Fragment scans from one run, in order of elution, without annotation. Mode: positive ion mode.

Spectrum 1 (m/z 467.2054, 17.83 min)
strong (>30%): 283.133 336.171 336.771 337.124 421.246 423.209 444.513 449.320 450.405 461.099 462.023 462.427 462.883 464.290 465.113
medium (5-30%): 239.056 259.206 317.196 338.198 339.147 414.773 420.928 422.316 425.256 427.012 450.968 460.000 464.710

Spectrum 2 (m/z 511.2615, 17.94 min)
strong (>30%): 256.235 282.990 290.084 327.103 467.188 468.122 469.203 489.401 493.284 509.222
medium (5-30%): 228.154 261.116 360.195 372.178 416.361 423.294 470.524 481.263 483.274 487.582 490.113 493.700 494.570 495.092 495.265 500.777 502.496 507.054

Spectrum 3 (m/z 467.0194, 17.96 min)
strong (>30%): 460.820 461.193 461.651 462.116 462.395 463.023 463.338 464.047 464.506 464.770 465.465
medium (5-30%): 185.035 239.119 335.046 336.218 336.741 337.155 405.199 421.390 439.903 444.249 444.927 446.102 449.250 460.058 460.401 464.282 464.955

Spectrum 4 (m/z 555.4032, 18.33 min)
strong (>30%): 361.107 455.152 471.835 511.197
medium (5-30%): 222.090 318.897 405.104 413.022 449.220 456.172 456.928 467.177 491.294 493.115 495.127 512.201 513.963 524.585 529.709 536.177 536.828 537.111 539.068 540.335 541.087 542.415 544.951 546.630

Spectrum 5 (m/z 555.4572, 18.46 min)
strong (>30%): 468.068 511.180 544.926
medium (5-30%): 297.957 300.167 362.875 434.147 446.741 449.111 455.233 457.085 469.057 482.735 494.241 494.469 495.110 495.442 496.346 509.585 512.977 524.313 530.009 535.871 537.906 538.966 544.200 544.526 546.141

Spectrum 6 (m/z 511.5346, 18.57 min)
strong (>30%): 431.072 444.834 447.803 452.057 465.765 467.199 482.832 485.965 486.540 489.597 492.021 492.389 493.133 493.658 494.055 499.096 500.578 500.851 501.027 502.312 504.117 504.492 505.143
medium (5-30%): 450.176 457.274 468.255 494.853 499.697

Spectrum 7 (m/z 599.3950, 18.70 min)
strong (>30%): 354.789 424.268 449.124 450.194 467.290 491.738 493.190 525.530 537.190 538.123 551.937 553.698 555.274 559.835 580.174 588.741
medium (5-30%): 437.491 467.991 498.153 500.055 556.244 567.164 573.992 576.017 581.275 582.057 585.822 595.647

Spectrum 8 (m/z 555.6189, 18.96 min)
strong (>30%): 449.238 491.219 493.182 511.212 527.586 536.114 545.335
medium (5-30%): 317.069 361.862 418.304 468.166 478.045 497.659 510.005 510.728 511.761 512.450 515.570 516.366 524.245 528.638 529.975 530.758 531.587 532.504 535.255 536.462 542.306

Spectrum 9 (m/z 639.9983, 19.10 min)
strong (>30%): 196.112 214.059 427.177 527.292 621.255
medium (5-30%): 186.139 197.088 279.306 414.241 426.899 528.281 547.866 578.335 612.236 612.395 614.036 621.388 622.289 623.178 629.585
weak (<5%): 232.883 330.147 385.149 512.362 527.749 533.181 581.772 615.399

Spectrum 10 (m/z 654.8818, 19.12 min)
strong (>30%): 196.098 210.090 211.167 214.101
medium (5-30%): 185.850 186.131 197.107 214.991 228.112 229.047 314.186 331.209 427.204 440.976 441.191 527.232 541.269 581.430 582.961 589.866 626.365 627.184 628.524 634.678 638.354
weak (<5%): 300.959 442.899 573.084

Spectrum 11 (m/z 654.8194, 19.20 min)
strong (>30%): 196.141 210.019 214.077 228.096 441.184 541.309 542.226
medium (5-30%): 197.138 200.069 210.162 229.022 416.305 442.327 444.960 459.231 527.200 594.178 603.803 607.795 608.723 626.244 626.409 627.296 628.272 631.959 637.043 638.805 642.523

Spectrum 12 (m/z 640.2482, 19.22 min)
strong (>30%): 196.110 214.118 527.272
medium (5-30%): 186.161 187.084 196.998 214.980 305.916 314.163 399.178 426.960 427.215 527.929 528.350 548.950 562.553 600.585 612.293 612.487 621.089 621.356 622.275 623.299
weak (<5%): 368.209 572.966 614.053 621.879 626.272

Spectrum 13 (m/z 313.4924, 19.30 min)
strong (>30%): 109.045 123.114 154.990 158.147 180.022 183.146 196.084 199.029 201.085 215.240 238.877 239.156 251.961 253.865 257.302 259.084 265.710 267.052 269.116 277.053 291.866 294.969 296.101
medium (5-30%): 125.116 133.151 187.209 219.178 293.888

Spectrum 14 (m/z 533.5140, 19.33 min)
strong (>30%): 177.122 215.053 225.209 237.297 251.145 269.209 283.054 348.178 383.121 401.219 408.022 468.911 470.011 470.382 470.733 487.665 488.992 492.998 493.553 498.053 499.210 503.719 505.507 509.897 513.772 514.272 515.215 516.429

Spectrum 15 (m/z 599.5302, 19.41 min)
strong (>30%): 423.300 483.053 526.522 552.538 555.210 556.251 557.209 561.366 565.210 581.992 585.960 587.398
medium (5-30%): 216.959 335.116 374.147 449.209 471.491 489.115 505.841 510.959 511.314 537.185 568.116 570.615 578.838 581.021 581.322 591.865

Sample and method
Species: Fungi
Acquired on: amaZon X
Preparation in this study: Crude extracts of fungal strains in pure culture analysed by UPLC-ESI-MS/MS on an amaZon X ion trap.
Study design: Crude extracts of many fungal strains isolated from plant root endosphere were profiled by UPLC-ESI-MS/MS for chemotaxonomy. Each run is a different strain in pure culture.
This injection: method: UPLC-ESI-MS/MS, amaZon X; setting: root endosphere isolate; material: crude extract of pure fungal culture
Dataset: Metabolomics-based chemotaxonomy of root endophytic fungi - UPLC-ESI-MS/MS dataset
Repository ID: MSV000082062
